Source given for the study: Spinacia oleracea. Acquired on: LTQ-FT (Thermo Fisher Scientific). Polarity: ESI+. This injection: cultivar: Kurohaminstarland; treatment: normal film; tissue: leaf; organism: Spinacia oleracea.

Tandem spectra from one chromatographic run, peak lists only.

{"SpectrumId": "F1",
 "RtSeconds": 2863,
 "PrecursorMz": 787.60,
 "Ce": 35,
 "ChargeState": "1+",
 "MZ": [502.35, 524.24, 506.50, 525.26, 507.46, 503.22, 450.47, 571.54, 615.38, 554.07, 603.33, 520.16, 610.48, 656.24],
 "RelativeIntensity": [100, 38, 34, 28, 28, 22, 18, 18, 16, 14, 12, 11, 9, 9]}

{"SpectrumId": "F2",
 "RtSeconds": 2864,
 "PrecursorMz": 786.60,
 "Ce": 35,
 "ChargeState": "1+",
 "MZ": [553.87, 644.40, 523.98, 501.82, 506.23, 502.43, 643.18, 742.21, 520.44, 387.50, 350.26, 713.47, 301.26, 740.59],
 "RelativeIntensity": [100, 94, 94, 84, 67, 61, 61, 54, 41, 40, 35, 32, 31, 28]}

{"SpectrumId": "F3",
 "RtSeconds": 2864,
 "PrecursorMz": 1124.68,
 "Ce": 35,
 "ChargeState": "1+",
 "MZ": [1066.55, 1065.55, 1106.57, 1105.54, 995.51, 1067.61, 1038.55, 864.44, 994.46],
 "RelativeIntensity": [100, 40, 26, 9, 8, 8, 7, 4, 4]}

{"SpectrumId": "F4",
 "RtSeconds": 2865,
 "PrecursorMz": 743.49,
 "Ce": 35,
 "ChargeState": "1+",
 "MZ": [571.31, 693.40, 646.72, 607.22, 655.86, 497.46, 727.74, 680.77, 725.35, 315.19, 311.17, 243.21, 608.49, 572.00],
 "RelativeIntensity": [100, 35, 14, 13, 8, 7, 6, 6, 6, 5, 5, 4, 4, 4]}

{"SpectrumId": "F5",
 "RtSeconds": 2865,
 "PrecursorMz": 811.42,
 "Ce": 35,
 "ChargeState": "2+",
 "MZ": [736.61, 680.04, 737.38, 666.09, 1164.46, 722.69, 788.16, 680.92, 1165.45, 1222.40, 1221.44, 793.50, 1066.44, 1065.41],
 "RelativeIntensity": [100, 69, 25, 23, 18, 17, 17, 16, 15, 10, 9, 9, 9, 8]}

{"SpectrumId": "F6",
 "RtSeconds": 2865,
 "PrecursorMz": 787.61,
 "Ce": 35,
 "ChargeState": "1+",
 "MZ": [502.39, 524.32, 503.40, 521.31, 506.28, 507.06, 769.53, 531.67, 604.65, 523.14, 507.72, 513.48, 646.62, 335.54],
 "RelativeIntensity": [100, 62, 59, 48, 43, 34, 24, 23, 22, 19, 18, 17, 16, 15]}

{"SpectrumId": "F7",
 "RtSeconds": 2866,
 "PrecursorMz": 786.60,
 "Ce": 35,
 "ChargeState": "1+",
 "MZ": [524.17, 506.44, 502.28, 526.53, 645.67, 644.39, 443.37, 603.53, 480.36, 767.42, 614.64, 503.44, 604.35, 504.59],
 "RelativeIntensity": [100, 79, 72, 50, 40, 35, 35, 31, 25, 19, 16, 15, 14, 11]}

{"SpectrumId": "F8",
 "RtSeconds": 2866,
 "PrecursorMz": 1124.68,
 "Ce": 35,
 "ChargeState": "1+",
 "MZ": [1066.53, 1106.57, 1065.51, 1067.53, 995.52, 1105.68, 1038.54, 864.37, 994.68, 1096.53],
 "RelativeIntensity": [100, 24, 22, 8, 7, 6, 6, 4, 4, 3]}

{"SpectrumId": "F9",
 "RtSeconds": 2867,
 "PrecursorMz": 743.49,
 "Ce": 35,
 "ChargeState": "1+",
 "MZ": [571.31, 655.67, 693.24, 607.18, 608.23, 720.52, 725.23, 311.25, 317.26, 478.15, 656.48, 581.81, 687.42, 511.59],
 "RelativeIntensity": [100, 26, 16, 15, 10, 8, 8, 6, 6, 6, 5, 5, 5, 4]}

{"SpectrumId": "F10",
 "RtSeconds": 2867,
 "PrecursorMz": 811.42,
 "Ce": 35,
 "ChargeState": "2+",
 "MZ": [736.56, 680.03, 1164.43, 737.36, 666.49, 1165.50, 723.03, 680.87, 788.48, 787.74, 1221.49, 665.72, 1065.36, 722.31],
 "RelativeIntensity": [100, 64, 19, 16, 16, 15, 12, 12, 11, 10, 10, 9, 8, 8]}

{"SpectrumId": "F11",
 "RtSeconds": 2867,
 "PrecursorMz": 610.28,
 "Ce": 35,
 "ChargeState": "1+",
 "MZ": [448.15, 397.20, 398.22, 449.20, 577.17, 195.11, 436.06, 368.18, 365.21, 578.25, 236.05, 366.23, 174.12, 369.28],
 "RelativeIntensity": [100, 95, 25, 24, 21, 15, 14, 12, 12, 9, 8, 5, 3, 3]}

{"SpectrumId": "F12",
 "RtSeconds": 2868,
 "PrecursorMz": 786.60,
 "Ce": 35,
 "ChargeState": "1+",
 "MZ": [506.25, 524.25, 502.13, 644.13, 520.30, 255.88, 611.18, 603.49, 685.33, 769.26, 645.23, 522.52],
 "RelativeIntensity": [100, 95, 71, 22, 14, 13, 8, 8, 7, 6, 6, 6]}

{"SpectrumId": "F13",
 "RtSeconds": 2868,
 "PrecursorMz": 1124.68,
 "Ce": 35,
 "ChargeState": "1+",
 "MZ": [1066.58, 1065.64, 1106.56, 1105.71, 995.52, 1067.52, 1038.56, 864.47, 1096.51, 994.52],
 "RelativeIntensity": [100, 46, 27, 10, 9, 8, 6, 4, 4, 3]}

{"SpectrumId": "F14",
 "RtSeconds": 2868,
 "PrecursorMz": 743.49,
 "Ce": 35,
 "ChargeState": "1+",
 "MZ": [571.39, 607.34, 725.38, 693.64, 653.70, 655.91, 680.58, 684.67, 661.77, 311.31, 656.76, 724.35, 646.82, 448.53],
 "RelativeIntensity": [100, 24, 12, 12, 11, 9, 8, 7, 7, 7, 7, 6, 6, 5]}

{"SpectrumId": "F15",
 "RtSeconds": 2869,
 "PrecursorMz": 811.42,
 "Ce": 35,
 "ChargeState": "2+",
 "MZ": [736.95, 736.27, 680.44, 679.72, 1164.44, 666.06, 1165.47, 788.08, 722.59, 727.93, 1065.40, 1222.51, 1221.45, 723.36],
 "RelativeIntensity": [100, 65, 62, 47, 30, 29, 25, 25, 22, 15, 15, 14, 12, 10]}

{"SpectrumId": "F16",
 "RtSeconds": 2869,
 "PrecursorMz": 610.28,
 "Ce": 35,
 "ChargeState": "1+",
 "MZ": [397.14, 448.15, 577.22, 398.18, 449.16, 195.05, 365.19, 436.05, 368.13, 236.17, 578.24, 366.23, 224.14, 592.22],
 "RelativeIntensity": [100, 99, 24, 23, 21, 19, 14, 13, 11, 10, 9, 5, 4, 3]}

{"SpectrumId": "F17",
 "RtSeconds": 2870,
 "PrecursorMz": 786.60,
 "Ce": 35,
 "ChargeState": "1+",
 "MZ": [502.54, 524.30, 768.61, 644.12, 603.49, 506.36, 645.52, 663.24, 507.11, 602.56, 599.54, 611.70, 522.60, 703.55],
 "RelativeIntensity": [100, 90, 45, 44, 36, 33, 33, 24, 22, 15, 13, 12, 10, 6]}

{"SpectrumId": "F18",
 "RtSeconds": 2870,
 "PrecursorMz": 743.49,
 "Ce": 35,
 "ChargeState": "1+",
 "MZ": [571.33, 655.67, 315.31, 607.39, 727.98, 646.36, 694.49, 725.24, 687.61, 693.78, 608.38, 335.40, 656.54, 572.26],
 "RelativeIntensity": [100, 16, 13, 12, 11, 11, 11, 11, 9, 8, 8, 7, 6, 5]}

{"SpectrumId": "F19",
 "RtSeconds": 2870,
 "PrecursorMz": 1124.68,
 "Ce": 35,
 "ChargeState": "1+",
 "MZ": [1066.55, 1065.55, 1106.57, 1105.56, 995.55, 994.52, 1038.61, 1067.68, 1037.61, 864.52, 1096.65, 863.45],
 "RelativeIntensity": [100, 61, 28, 15, 7, 6, 6, 5, 4, 4, 3, 3]}

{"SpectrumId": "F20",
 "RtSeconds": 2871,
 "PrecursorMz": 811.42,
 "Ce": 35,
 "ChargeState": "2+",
 "MZ": [736.52, 680.03, 666.05, 1164.45, 737.42, 788.04, 722.58, 680.89, 1165.40, 1221.50, 1065.36, 1222.53, 727.62, 793.41],
 "RelativeIntensity": [100, 72, 23, 21, 18, 18, 17, 15, 15, 11, 10, 9, 8, 6]}

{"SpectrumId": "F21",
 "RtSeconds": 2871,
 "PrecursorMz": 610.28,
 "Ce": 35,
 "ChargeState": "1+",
 "MZ": [448.19, 397.23, 449.31, 398.22, 577.23, 195.22, 436.06, 365.19, 368.18, 578.33, 236.13, 366.27, 174.11, 437.17],
 "RelativeIntensity": [100, 94, 31, 27, 21, 17, 16, 13, 13, 12, 9, 7, 4, 4]}

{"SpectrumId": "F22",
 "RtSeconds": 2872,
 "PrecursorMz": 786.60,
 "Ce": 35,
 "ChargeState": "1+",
 "MZ": [502.37, 506.46, 524.41, 503.03, 329.60, 767.20, 522.45, 644.64, 612.76, 603.54, 645.61, 708.73, 347.29, 767.88],
 "RelativeIntensity": [100, 71, 62, 26, 22, 22, 20, 19, 15, 15, 12, 11, 8, 5]}

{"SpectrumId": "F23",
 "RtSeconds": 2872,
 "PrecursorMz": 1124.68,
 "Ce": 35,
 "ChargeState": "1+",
 "MZ": [1066.54, 1065.50, 1106.58, 1105.57, 1067.65, 995.50, 1038.56, 994.49, 864.44, 1037.67],
 "RelativeIntensity": [100, 46, 27, 9, 9, 8, 5, 5, 4, 3]}

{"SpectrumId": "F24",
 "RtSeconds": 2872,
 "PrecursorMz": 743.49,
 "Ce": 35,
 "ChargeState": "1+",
 "MZ": [571.51, 693.50, 655.94, 607.40, 684.81, 725.13, 639.82, 515.34, 727.98, 602.47, 680.28],
 "RelativeIntensity": [100, 38, 27, 19, 10, 7, 5, 5, 4, 3, 3]}

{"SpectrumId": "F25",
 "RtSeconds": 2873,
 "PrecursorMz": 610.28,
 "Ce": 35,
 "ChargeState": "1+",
 "MZ": [448.12, 397.20, 449.15, 577.23, 398.24, 195.14, 365.18, 368.12, 436.12, 578.35, 236.28, 366.21, 437.29, 174.15],
 "RelativeIntensity": [100, 99, 26, 25, 24, 17, 13, 11, 11, 10, 10, 6, 4, 4]}

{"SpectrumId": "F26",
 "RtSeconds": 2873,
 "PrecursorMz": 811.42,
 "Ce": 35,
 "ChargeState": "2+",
 "MZ": [736.99, 736.25, 680.42, 679.72, 666.01, 1164.50, 788.04, 722.55, 1165.45, 1065.36, 793.18, 1221.44, 1222.47, 1066.39],
 "RelativeIntensity": [100, 66, 56, 42, 31, 24, 19, 19, 17, 13, 12, 12, 11, 10]}

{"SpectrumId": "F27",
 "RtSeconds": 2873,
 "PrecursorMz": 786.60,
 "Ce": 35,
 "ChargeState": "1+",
 "MZ": [502.33, 506.30, 524.34, 603.40, 644.67, 769.00, 628.20, 671.98, 500.27, 767.36, 504.09, 525.52, 519.08],
 "RelativeIntensity": [100, 99, 41, 21, 20, 16, 14, 13, 9, 7, 7, 5, 5]}

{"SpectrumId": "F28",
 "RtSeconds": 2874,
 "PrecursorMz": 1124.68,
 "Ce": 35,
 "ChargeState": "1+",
 "MZ": [1066.53, 1065.53, 1106.55, 1105.59, 995.54, 1067.55, 1038.56, 994.53, 1037.50, 864.42, 1096.59],
 "RelativeIntensity": [100, 55, 27, 12, 9, 7, 6, 6, 4, 3, 3]}

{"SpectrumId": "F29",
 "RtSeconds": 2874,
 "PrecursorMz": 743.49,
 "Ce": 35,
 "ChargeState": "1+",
 "MZ": [571.44, 693.62, 607.03, 656.36, 725.21, 655.51, 335.34, 608.15, 602.11, 728.43, 311.50, 448.30, 661.26, 478.43],
 "RelativeIntensity": [100, 33, 24, 15, 13, 12, 10, 8, 8, 7, 6, 6, 6, 5]}

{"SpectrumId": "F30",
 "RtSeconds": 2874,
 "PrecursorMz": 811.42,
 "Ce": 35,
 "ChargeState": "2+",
 "MZ": [736.53, 680.05, 666.02, 737.40, 1164.44, 1165.50, 723.02, 788.51, 1221.42, 1065.35, 722.29, 680.93, 1222.46, 787.81],
 "RelativeIntensity": [100, 78, 23, 22, 21, 16, 13, 11, 11, 10, 10, 10, 8, 8]}

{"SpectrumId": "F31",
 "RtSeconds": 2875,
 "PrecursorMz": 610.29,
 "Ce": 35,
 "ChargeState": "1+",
 "MZ": [448.16, 397.20, 577.21, 449.15, 398.20, 195.10, 436.16, 365.22, 368.12, 236.20, 578.19, 366.20, 224.14, 434.22],
 "RelativeIntensity": [100, 95, 24, 24, 22, 17, 14, 13, 12, 10, 8, 5, 4, 3]}

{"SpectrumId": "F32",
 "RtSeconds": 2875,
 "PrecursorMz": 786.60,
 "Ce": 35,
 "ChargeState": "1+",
 "MZ": [506.55, 502.41, 524.11, 603.23, 447.36, 767.33, 594.44, 339.31, 627.25, 520.24, 606.74, 614.53, 322.12, 708.59],
 "RelativeIntensity": [100, 78, 54, 23, 20, 18, 17, 13, 9, 9, 6, 6, 6, 5]}

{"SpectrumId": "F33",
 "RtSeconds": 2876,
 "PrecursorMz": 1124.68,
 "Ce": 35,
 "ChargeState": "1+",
 "MZ": [1066.54, 1065.65, 1106.57, 1067.59, 995.49, 1038.59, 1105.58, 864.45, 1096.53, 994.56],
 "RelativeIntensity": [100, 41, 29, 9, 9, 7, 6, 4, 4, 4]}

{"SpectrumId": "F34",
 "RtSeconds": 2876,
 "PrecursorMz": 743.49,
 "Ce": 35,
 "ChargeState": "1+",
 "MZ": [571.39, 693.47, 607.28, 655.79, 694.21, 646.41, 662.74, 687.79, 311.47, 724.51, 726.89, 335.34, 725.25, 263.20],
 "RelativeIntensity": [100, 63, 18, 17, 13, 9, 9, 7, 7, 6, 6, 6, 6, 5]}

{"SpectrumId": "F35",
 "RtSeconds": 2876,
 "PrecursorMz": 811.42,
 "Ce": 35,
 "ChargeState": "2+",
 "MZ": [736.97, 680.50, 736.26, 679.73, 666.10, 1164.42, 722.64, 788.09, 1165.48, 1221.48, 1065.31, 1222.49, 793.21, 727.64],
 "RelativeIntensity": [100, 69, 68, 47, 33, 28, 28, 22, 21, 16, 13, 11, 11, 10]}

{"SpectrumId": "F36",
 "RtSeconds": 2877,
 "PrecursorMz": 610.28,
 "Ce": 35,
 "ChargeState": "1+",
 "MZ": [448.19, 397.24, 398.21, 449.30, 577.22, 195.12, 365.17, 368.15, 236.18, 436.28, 578.31, 366.26, 592.27, 435.66],
 "RelativeIntensity": [100, 95, 25, 23, 22, 17, 13, 10, 10, 9, 8, 5, 4, 3]}

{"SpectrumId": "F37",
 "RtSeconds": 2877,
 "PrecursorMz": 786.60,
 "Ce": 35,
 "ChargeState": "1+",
 "MZ": [502.18, 506.50, 524.39, 768.51, 520.35, 347.10, 603.38, 294.61, 504.56, 767.55, 615.83, 447.33, 388.23, 643.72],
 "RelativeIntensity": [100, 90, 79, 39, 39, 32, 28, 25, 20, 17, 14, 13, 12, 11]}

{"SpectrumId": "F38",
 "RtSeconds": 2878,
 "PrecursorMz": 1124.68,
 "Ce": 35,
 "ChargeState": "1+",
 "MZ": [1066.58, 1065.68, 1106.62, 995.58, 1067.55, 1038.52, 1105.77, 864.36, 1096.66],
 "RelativeIntensity": [100, 31, 28, 9, 8, 7, 5, 4, 3]}

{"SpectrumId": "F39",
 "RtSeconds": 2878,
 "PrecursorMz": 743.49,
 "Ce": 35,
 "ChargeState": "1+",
 "MZ": [571.32, 693.80, 607.50, 725.20, 608.34, 656.37, 679.75, 311.18, 602.55, 405.47, 479.68, 647.03, 448.48, 665.74],
 "RelativeIntensity": [100, 33, 18, 12, 8, 8, 7, 7, 6, 6, 6, 4, 4, 4]}

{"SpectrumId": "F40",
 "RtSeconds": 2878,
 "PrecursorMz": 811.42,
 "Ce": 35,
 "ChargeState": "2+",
 "MZ": [736.56, 680.03, 666.04, 737.50, 1164.41, 723.14, 680.96, 1165.47, 788.58, 1221.44, 722.30, 787.73, 1065.38, 1222.51],
 "RelativeIntensity": [100, 66, 21, 19, 18, 17, 16, 13, 11, 10, 9, 9, 8, 8]}

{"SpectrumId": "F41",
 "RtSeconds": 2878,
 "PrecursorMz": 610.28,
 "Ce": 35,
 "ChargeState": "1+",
 "MZ": [397.23, 448.17, 398.18, 449.28, 577.24, 195.10, 436.11, 365.16, 368.17, 236.21, 578.33, 366.25, 434.22, 174.20],
 "RelativeIntensity": [100, 99, 33, 27, 24, 19, 16, 14, 10, 9, 9, 6, 4, 4]}

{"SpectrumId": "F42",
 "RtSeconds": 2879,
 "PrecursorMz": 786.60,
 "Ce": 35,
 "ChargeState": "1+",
 "MZ": [502.43, 506.57, 644.53, 524.22, 520.41, 722.80, 321.99, 603.52, 643.12, 233.47, 741.71, 370.46, 660.61, 688.50],
 "RelativeIntensity": [100, 74, 43, 39, 27, 24, 23, 22, 18, 14, 10, 10, 8, 8]}

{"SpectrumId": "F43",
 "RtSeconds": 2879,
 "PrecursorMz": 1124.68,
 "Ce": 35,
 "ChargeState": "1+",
 "MZ": [1066.55, 1065.55, 1106.57, 1105.56, 995.59, 1067.61, 1038.61, 994.62, 1037.58, 864.58],
 "RelativeIntensity": [100, 48, 29, 13, 8, 7, 6, 6, 4, 4]}

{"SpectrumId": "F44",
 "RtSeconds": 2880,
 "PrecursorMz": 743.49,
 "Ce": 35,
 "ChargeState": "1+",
 "MZ": [571.45, 693.25, 656.37, 655.66, 694.04, 607.22, 311.28, 589.33, 602.55, 335.34, 725.05, 662.05, 679.76, 727.69],
 "RelativeIntensity": [100, 33, 30, 25, 24, 22, 22, 11, 9, 8, 7, 6, 6, 5]}

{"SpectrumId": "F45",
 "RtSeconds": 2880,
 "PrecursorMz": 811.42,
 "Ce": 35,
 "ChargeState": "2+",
 "MZ": [736.55, 680.01, 666.01, 680.98, 737.51, 1164.47, 788.10, 1165.45, 722.59, 1221.41, 1222.50, 793.16, 1065.38, 666.95],
 "RelativeIntensity": [100, 70, 18, 18, 18, 17, 17, 16, 15, 11, 9, 9, 8, 7]}

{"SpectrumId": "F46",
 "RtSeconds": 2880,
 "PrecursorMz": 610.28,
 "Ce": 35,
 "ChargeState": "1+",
 "MZ": [448.19, 397.19, 449.21, 398.21, 577.21, 195.15, 436.05, 365.16, 368.21, 236.17, 578.24, 366.17, 224.23, 437.18],
 "RelativeIntensity": [100, 97, 27, 24, 23, 16, 14, 13, 10, 10, 9, 5, 4, 3]}

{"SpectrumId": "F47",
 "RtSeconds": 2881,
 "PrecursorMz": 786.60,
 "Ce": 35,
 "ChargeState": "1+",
 "MZ": [524.35, 502.50, 603.47, 506.30, 645.43, 608.05, 661.24, 768.46, 750.50, 529.52, 520.26, 307.48, 446.82, 739.30],
 "RelativeIntensity": [100, 81, 56, 45, 38, 26, 24, 16, 15, 12, 12, 11, 10, 9]}

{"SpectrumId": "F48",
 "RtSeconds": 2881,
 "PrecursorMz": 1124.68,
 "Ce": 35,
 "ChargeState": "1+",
 "MZ": [1066.55, 1065.60, 1106.57, 995.51, 1067.58, 1038.59, 1105.50, 864.49, 1096.57],
 "RelativeIntensity": [100, 29, 26, 9, 7, 6, 5, 4, 3]}

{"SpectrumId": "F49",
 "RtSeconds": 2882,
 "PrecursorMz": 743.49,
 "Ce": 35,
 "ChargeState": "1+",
 "MZ": [571.41, 693.54, 607.22, 728.06, 725.00, 666.10, 694.47, 335.34, 679.96, 655.64, 656.63, 608.38, 661.62, 602.37],
 "RelativeIntensity": [100, 35, 18, 15, 14, 14, 12, 9, 7, 6, 5, 5, 5, 5]}

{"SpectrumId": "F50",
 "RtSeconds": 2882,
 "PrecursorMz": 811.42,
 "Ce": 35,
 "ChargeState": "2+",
 "MZ": [736.64, 680.09, 737.47, 722.72, 666.58, 1165.42, 1164.36, 680.93, 788.46, 1222.55, 1221.42, 665.73, 793.17, 1066.35],
 "RelativeIntensity": [100, 69, 24, 23, 20, 20, 18, 17, 16, 9, 9, 8, 8, 8]}

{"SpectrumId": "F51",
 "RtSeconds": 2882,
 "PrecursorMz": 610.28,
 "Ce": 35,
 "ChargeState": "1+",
 "MZ": [448.18, 397.19, 449.22, 398.22, 577.20, 195.10, 365.25, 436.04, 578.16, 368.18, 236.06, 366.25, 174.23, 592.33],
 "RelativeIntensity": [100, 97, 24, 23, 23, 18, 14, 13, 11, 10, 9, 5, 4, 4]}

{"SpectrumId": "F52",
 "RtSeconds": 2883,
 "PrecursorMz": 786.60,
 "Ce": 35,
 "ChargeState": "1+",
 "MZ": [524.59, 502.23, 506.39, 504.24, 296.10, 669.44, 688.49, 645.84, 388.53, 768.56, 729.83, 299.28, 389.59, 290.36],
 "RelativeIntensity": [100, 69, 48, 17, 17, 16, 13, 13, 11, 10, 9, 8, 8, 7]}

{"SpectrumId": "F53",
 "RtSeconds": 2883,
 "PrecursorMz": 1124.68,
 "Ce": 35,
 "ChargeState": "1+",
 "MZ": [1066.51, 1065.47, 1106.59, 995.52, 1067.55, 1105.70, 1038.62, 1096.63, 864.43],
 "RelativeIntensity": [100, 31, 25, 9, 9, 7, 5, 4, 3]}

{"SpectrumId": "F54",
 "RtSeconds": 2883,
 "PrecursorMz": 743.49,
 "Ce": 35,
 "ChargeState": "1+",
 "MZ": [571.37, 693.62, 607.22, 655.67, 647.10, 665.76, 725.43, 684.87, 722.18, 395.27, 511.15, 335.29, 656.38, 308.35],
 "RelativeIntensity": [100, 21, 21, 8, 7, 4, 4, 4, 4, 4, 4, 3, 3, 3]}

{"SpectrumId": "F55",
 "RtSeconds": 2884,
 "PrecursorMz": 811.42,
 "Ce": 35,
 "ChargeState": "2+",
 "MZ": [680.03, 737.05, 736.25, 666.03, 1164.43, 722.63, 1165.47, 788.48, 1221.49, 680.99, 1065.38, 787.79, 1222.49, 793.15],
 "RelativeIntensity": [100, 92, 74, 33, 29, 24, 20, 16, 15, 15, 15, 13, 12, 9]}

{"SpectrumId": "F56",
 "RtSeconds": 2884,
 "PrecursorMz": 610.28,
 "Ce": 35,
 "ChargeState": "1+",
 "MZ": [448.19, 397.19, 398.23, 449.18, 577.21, 195.12, 436.14, 365.19, 368.21, 578.22, 236.18, 366.29, 592.24, 174.16],
 "RelativeIntensity": [100, 98, 25, 24, 24, 17, 15, 12, 10, 8, 8, 6, 4, 4]}

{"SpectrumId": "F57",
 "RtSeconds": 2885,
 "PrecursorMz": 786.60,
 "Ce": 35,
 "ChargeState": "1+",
 "MZ": [502.33, 524.08, 506.25, 645.41, 697.70, 687.56, 504.63, 355.96, 767.99, 275.37, 436.08],
 "RelativeIntensity": [100, 55, 40, 13, 5, 5, 4, 4, 4, 3, 3]}

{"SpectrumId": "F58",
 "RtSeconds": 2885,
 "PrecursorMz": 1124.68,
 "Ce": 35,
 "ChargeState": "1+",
 "MZ": [1066.55, 1065.56, 1106.59, 1105.52, 995.55, 1038.57, 1067.56, 994.61, 864.46, 1096.53, 1037.62],
 "RelativeIntensity": [100, 55, 24, 14, 8, 6, 5, 5, 4, 3, 3]}

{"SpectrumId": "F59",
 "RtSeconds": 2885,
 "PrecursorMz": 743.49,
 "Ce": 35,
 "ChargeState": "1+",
 "MZ": [571.41, 693.65, 728.18, 655.68, 602.55, 656.40, 724.78, 608.47, 607.44, 687.78, 335.38, 317.10, 413.26, 463.47],
 "RelativeIntensity": [100, 35, 12, 10, 9, 8, 8, 8, 7, 6, 6, 6, 5, 4]}

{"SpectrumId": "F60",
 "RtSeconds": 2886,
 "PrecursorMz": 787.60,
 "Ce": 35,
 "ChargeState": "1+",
 "MZ": [524.36, 604.43, 502.34, 525.23, 506.24, 769.24, 503.49, 493.24, 509.26, 531.55, 603.52, 507.37, 581.89, 313.28],
 "RelativeIntensity": [100, 65, 64, 59, 52, 46, 42, 38, 29, 22, 20, 20, 20, 17]}

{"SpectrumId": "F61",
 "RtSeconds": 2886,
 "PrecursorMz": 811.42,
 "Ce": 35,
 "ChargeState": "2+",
 "MZ": [736.92, 736.21, 680.45, 679.75, 1164.51, 722.59, 666.44, 1165.43, 665.83, 788.37, 1221.47, 787.76, 1065.39, 1222.46],
 "RelativeIntensity": [100, 70, 67, 41, 28, 26, 18, 18, 17, 16, 14, 14, 13, 12]}

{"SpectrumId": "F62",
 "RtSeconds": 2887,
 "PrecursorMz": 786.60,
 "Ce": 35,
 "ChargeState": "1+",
 "MZ": [524.54, 502.31, 644.08, 506.36, 645.51, 603.42, 613.66, 767.36, 742.50, 510.15, 438.82, 531.07, 244.58, 275.27],
 "RelativeIntensity": [100, 92, 57, 56, 53, 35, 16, 15, 14, 13, 11, 10, 9, 8]}

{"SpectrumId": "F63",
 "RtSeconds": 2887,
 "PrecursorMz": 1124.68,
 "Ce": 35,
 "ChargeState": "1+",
 "MZ": [1066.60, 1065.80, 1106.61, 1067.51, 995.53, 1105.82, 1038.58, 864.40, 1096.53],
 "RelativeIntensity": [100, 36, 25, 10, 9, 7, 6, 4, 3]}

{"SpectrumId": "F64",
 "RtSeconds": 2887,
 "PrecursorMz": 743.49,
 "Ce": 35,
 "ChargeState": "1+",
 "MZ": [571.45, 693.44, 607.46, 655.61, 311.14, 646.46, 680.32, 711.79, 650.21, 335.40, 715.13, 317.81, 315.38, 724.83],
 "RelativeIntensity": [100, 60, 41, 26, 25, 21, 17, 16, 12, 10, 10, 9, 8, 8]}

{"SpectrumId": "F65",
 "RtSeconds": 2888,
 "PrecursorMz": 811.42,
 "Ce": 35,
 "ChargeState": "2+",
 "MZ": [736.93, 680.45, 736.25, 679.74, 666.12, 1164.43, 722.99, 1165.46, 787.97, 1221.43, 722.37, 1222.49, 1066.42, 1065.32],
 "RelativeIntensity": [100, 68, 65, 45, 37, 27, 25, 24, 24, 16, 14, 13, 12, 12]}

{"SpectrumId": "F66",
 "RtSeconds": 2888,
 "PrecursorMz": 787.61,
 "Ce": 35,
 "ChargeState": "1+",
 "MZ": [524.33, 506.30, 503.50, 507.52, 502.36, 531.60, 604.83, 615.57, 645.63, 255.19, 443.54, 623.88, 603.26, 311.46],
 "RelativeIntensity": [100, 88, 66, 60, 57, 52, 39, 35, 35, 34, 27, 26, 19, 17]}

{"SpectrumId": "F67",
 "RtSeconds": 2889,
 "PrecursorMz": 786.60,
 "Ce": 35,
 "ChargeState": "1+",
 "MZ": [524.33, 387.25, 502.32, 588.46, 506.17, 644.33, 645.16, 736.54, 603.43, 668.64, 306.11, 685.54, 529.43, 443.17],
 "RelativeIntensity": [100, 53, 48, 32, 30, 25, 25, 24, 18, 13, 12, 10, 9, 6]}

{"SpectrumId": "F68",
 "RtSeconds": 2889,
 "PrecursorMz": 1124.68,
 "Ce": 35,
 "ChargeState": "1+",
 "MZ": [1066.57, 1065.56, 1106.58, 1105.56, 995.57, 1067.60, 1038.56, 994.56, 1096.60],
 "RelativeIntensity": [100, 55, 25, 13, 9, 8, 6, 5, 4]}

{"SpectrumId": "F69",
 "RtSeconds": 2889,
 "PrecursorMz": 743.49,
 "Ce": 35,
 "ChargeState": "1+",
 "MZ": [571.46, 655.95, 694.41, 607.27, 602.28, 725.22, 641.45, 608.28, 726.69, 629.04, 631.92, 722.85, 525.69, 693.74],
 "RelativeIntensity": [100, 18, 12, 12, 9, 9, 7, 6, 5, 5, 5, 4, 4, 4]}

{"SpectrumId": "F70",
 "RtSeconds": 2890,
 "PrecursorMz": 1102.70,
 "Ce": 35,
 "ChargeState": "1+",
 "MZ": [665.22, 666.23, 1084.49, 1044.41, 648.24, 485.39, 647.21, 486.25, 339.13, 607.22, 608.29, 1083.56, 514.19, 504.20],
 "RelativeIntensity": [100, 94, 37, 31, 27, 24, 22, 19, 12, 10, 9, 8, 8, 7]}

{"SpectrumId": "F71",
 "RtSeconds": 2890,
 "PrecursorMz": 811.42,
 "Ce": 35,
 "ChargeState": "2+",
 "MZ": [736.56, 680.05, 666.16, 737.31, 1165.49, 1164.51, 722.57, 788.05, 681.00, 1221.53, 1222.48, 1066.46, 1065.43, 793.02],
 "RelativeIntensity": [100, 67, 22, 22, 16, 15, 14, 14, 13, 10, 9, 8, 7, 6]}

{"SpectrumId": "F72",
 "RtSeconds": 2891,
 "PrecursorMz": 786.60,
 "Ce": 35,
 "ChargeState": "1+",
 "MZ": [502.42, 506.45, 645.84, 655.39, 308.92, 524.03, 603.92, 530.41, 524.73, 767.44, 644.18, 590.88],
 "RelativeIntensity": [100, 98, 56, 22, 21, 17, 17, 13, 13, 12, 10, 7]}

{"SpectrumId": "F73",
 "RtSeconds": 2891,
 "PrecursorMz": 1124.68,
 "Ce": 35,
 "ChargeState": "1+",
 "MZ": [1066.58, 1065.70, 1106.57, 995.55, 1105.74, 1067.62, 1038.64, 864.45, 994.52, 1096.55, 949.42],
 "RelativeIntensity": [100, 35, 26, 9, 8, 7, 6, 4, 4, 3, 3]}

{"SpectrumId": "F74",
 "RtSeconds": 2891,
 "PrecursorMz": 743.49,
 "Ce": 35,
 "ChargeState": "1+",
 "MZ": [571.29, 607.29, 693.30, 656.53, 655.17, 725.10, 335.38, 608.19, 646.19, 609.75, 397.18, 317.33, 589.34, 448.10],
 "RelativeIntensity": [100, 40, 20, 20, 19, 16, 9, 8, 8, 8, 7, 6, 6, 6]}

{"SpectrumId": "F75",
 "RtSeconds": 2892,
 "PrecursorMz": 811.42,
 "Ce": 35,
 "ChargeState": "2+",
 "MZ": [736.92, 736.25, 680.40, 679.75, 666.05, 1164.48, 788.04, 722.63, 1165.42, 1065.40, 1221.52, 1222.45, 793.09, 1066.42],
 "RelativeIntensity": [100, 73, 61, 53, 34, 34, 29, 29, 23, 16, 15, 15, 12, 9]}

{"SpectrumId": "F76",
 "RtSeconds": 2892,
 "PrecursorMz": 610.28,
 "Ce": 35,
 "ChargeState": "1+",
 "MZ": [448.15, 397.18, 449.16, 398.19, 577.22, 195.14, 365.18, 578.25, 436.15, 368.22, 236.14, 366.26, 592.20, 174.14],
 "RelativeIntensity": [100, 96, 32, 27, 25, 20, 13, 12, 11, 11, 9, 6, 3, 3]}

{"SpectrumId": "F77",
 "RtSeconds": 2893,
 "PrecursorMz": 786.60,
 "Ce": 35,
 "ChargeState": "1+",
 "MZ": [502.43, 524.25, 644.38, 503.56, 742.42, 506.41, 603.52, 431.18, 450.32, 553.59, 613.44, 520.47, 629.92, 619.06],
 "RelativeIntensity": [100, 43, 26, 15, 14, 14, 11, 11, 10, 10, 10, 7, 7, 5]}

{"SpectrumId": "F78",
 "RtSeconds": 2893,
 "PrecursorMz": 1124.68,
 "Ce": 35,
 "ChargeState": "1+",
 "MZ": [1066.58, 1065.69, 1106.59, 1067.62, 995.57, 1105.72, 1038.59, 994.62, 864.44, 1096.64],
 "RelativeIntensity": [100, 33, 25, 8, 7, 7, 6, 4, 4, 3]}

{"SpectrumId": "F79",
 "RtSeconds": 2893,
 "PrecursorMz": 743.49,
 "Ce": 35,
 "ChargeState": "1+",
 "MZ": [571.43, 607.17, 693.41, 694.02, 656.13, 725.23, 608.29, 646.74, 679.77, 589.37, 311.35, 722.52, 684.65, 335.27],
 "RelativeIntensity": [100, 22, 19, 18, 15, 15, 12, 10, 7, 7, 6, 6, 5, 5]}

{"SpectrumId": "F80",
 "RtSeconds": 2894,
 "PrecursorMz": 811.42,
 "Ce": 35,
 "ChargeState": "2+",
 "MZ": [737.03, 680.44, 736.20, 679.70, 666.07, 1165.48, 788.17, 1164.53, 723.02, 1222.45, 1065.33, 727.67, 1066.40, 1221.42],
 "RelativeIntensity": [100, 49, 34, 24, 24, 20, 17, 16, 16, 11, 9, 9, 8, 7]}

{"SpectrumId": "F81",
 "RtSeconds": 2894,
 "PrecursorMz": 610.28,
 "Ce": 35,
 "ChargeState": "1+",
 "MZ": [448.18, 397.21, 398.22, 577.21, 449.15, 195.11, 365.20, 368.15, 436.16, 236.17, 578.23, 366.32, 434.20, 174.11],
 "RelativeIntensity": [100, 98, 23, 22, 21, 17, 14, 12, 11, 9, 9, 6, 4, 3]}

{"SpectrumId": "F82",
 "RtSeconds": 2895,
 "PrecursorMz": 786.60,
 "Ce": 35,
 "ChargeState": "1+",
 "MZ": [524.32, 502.29, 506.50, 707.08, 603.41, 643.55, 521.93, 627.33, 604.31, 767.69, 601.53, 312.38, 673.85, 443.26],
 "RelativeIntensity": [100, 94, 73, 42, 37, 22, 20, 19, 17, 11, 11, 10, 8, 8]}

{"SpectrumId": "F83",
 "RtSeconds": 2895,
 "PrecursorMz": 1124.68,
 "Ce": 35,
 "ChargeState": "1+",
 "MZ": [1066.52, 1065.52, 1106.57, 1105.57, 995.52, 1067.53, 994.52, 1038.54, 864.41, 1096.60],
 "RelativeIntensity": [100, 71, 26, 17, 8, 7, 7, 5, 3, 3]}

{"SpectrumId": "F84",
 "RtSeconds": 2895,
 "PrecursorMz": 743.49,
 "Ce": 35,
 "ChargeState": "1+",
 "MZ": [571.37, 693.48, 607.12, 725.17, 608.37, 317.35, 731.03, 655.61, 589.42, 680.39, 645.39, 515.38, 650.44, 673.23],
 "RelativeIntensity": [100, 35, 20, 16, 14, 9, 9, 8, 7, 6, 5, 5, 4, 4]}

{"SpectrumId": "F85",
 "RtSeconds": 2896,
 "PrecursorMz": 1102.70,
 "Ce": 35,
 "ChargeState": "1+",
 "MZ": [666.34, 665.23, 1084.40, 648.27, 1044.35, 647.22, 486.16, 485.18, 608.23, 607.18, 892.44, 971.44, 893.32, 989.32],
 "RelativeIntensity": [100, 79, 43, 29, 29, 26, 22, 16, 14, 12, 10, 7, 6, 6]}

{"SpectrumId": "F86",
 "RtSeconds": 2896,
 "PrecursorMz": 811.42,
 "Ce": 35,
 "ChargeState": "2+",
 "MZ": [736.64, 680.46, 679.77, 737.45, 1165.43, 666.10, 722.77, 1164.40, 788.34, 1222.51, 793.51, 1221.45, 1065.40, 666.97],
 "RelativeIntensity": [100, 58, 28, 25, 20, 20, 15, 14, 13, 11, 10, 9, 9, 8]}

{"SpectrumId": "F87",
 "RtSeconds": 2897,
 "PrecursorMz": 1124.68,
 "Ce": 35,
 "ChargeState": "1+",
 "MZ": [1066.56, 1106.56, 1065.78, 1067.63, 995.53, 1038.54, 864.38, 1096.61, 1107.57],
 "RelativeIntensity": [100, 30, 23, 9, 8, 6, 4, 4, 3]}

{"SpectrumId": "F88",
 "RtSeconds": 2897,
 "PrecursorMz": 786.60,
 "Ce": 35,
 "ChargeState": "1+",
 "MZ": [502.32, 506.49, 524.30, 520.21, 742.46, 603.32, 501.25, 472.36, 637.70, 721.59, 709.04, 768.68, 688.48, 373.22],
 "RelativeIntensity": [100, 55, 39, 29, 27, 24, 22, 19, 18, 15, 13, 11, 8, 7]}

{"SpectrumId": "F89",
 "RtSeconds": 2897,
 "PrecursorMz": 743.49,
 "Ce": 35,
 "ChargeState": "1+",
 "MZ": [571.47, 656.20, 607.19, 693.53, 725.22, 723.05, 608.38, 555.20, 694.63, 646.87, 680.20, 306.29, 709.80, 260.92],
 "RelativeIntensity": [100, 36, 26, 23, 21, 14, 11, 11, 9, 9, 8, 7, 7, 7]}

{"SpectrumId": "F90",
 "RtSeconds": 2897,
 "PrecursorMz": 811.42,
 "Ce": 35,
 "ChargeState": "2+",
 "MZ": [736.52, 680.03, 1164.41, 737.39, 788.11, 1165.38, 666.46, 680.82, 723.04, 665.76, 1221.48, 1065.35, 722.25, 1222.44],
 "RelativeIntensity": [100, 70, 20, 19, 18, 15, 15, 12, 12, 11, 10, 10, 9, 8]}

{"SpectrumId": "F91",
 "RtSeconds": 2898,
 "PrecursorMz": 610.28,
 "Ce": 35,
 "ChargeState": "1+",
 "MZ": [397.21, 448.18, 398.20, 449.28, 577.19, 195.18, 365.23, 368.17, 436.20, 236.18, 578.32, 366.25, 224.12, 434.10],
 "RelativeIntensity": [100, 99, 25, 25, 23, 17, 14, 12, 12, 11, 9, 6, 3, 3]}
